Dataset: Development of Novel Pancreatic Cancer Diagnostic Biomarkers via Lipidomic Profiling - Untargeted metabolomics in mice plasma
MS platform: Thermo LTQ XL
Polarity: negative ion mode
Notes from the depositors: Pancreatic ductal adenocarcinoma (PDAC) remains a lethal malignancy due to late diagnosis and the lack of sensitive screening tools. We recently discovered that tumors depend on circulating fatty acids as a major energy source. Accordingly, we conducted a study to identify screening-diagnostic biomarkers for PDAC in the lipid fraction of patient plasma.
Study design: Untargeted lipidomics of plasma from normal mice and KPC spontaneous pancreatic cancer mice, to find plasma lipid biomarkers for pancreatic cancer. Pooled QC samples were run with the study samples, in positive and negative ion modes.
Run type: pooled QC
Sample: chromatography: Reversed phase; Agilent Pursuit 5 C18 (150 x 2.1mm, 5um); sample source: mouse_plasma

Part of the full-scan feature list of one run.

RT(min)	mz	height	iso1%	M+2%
4.49	313.3	3.8e5	-	-
4.50	347.3	9.6e5	-	-
4.50	299.3	6.1e5	-	-
4.50	327.3	4.2e5	-	-
4.51	363.2	7.2e6	22	4
4.51	389.2	3.1e5	-	-
4.53	279.2	1.4e6	20	-
4.53	405.3	3.7e5	-	-
4.54	480.3	2.2e6	25	-
4.54	568.4	1.7e6	30	-
4.54	461.3	7.5e5	-	-
4.54	326.3	6.2e5	-	-
4.54	282.2	3.1e5	-	-
4.54	283.3	2.3e5	-	-
4.55	374.2	4.4e5	-	-
4.57	389.3	2.8e5	-	-
4.58	173.0	2.5e5	-	-
4.58	205.0	1.5e5	-	-
4.58	558.3	9.3e4	-	-
4.61	594.4	1.1e5	-	-
4.63	330.2	1.4e5	-	-
4.65	313.3	1.4e5	-	-
4.66	378.3	1.1e5	-	-
4.67	329.2	2.8e5	-	-
4.68	461.3	3.8e6	28	4
4.68	326.3	3.1e6	21	-
4.70	299.3	4.9e5	-	-
4.72	113.0	3.0e5	-	-
4.74	377.3	6.9e5	-	-
4.74	459.3	2.9e5	-	-
4.75	255.2	4.6e5	-	-
4.75	365.2	2.0e5	-	-
4.76	355.3	2.9e5	-	-
4.76	339.2	2.3e5	-	-
4.77	340.3	1.5e7	21	2
4.77	296.3	6.9e6	18	-
4.77	431.3	3.6e5	-	-
4.78	475.3	2.0e7	28	4
4.80	857.5	1.1e6	48	-
4.84	465.3	1.3e6	29	-
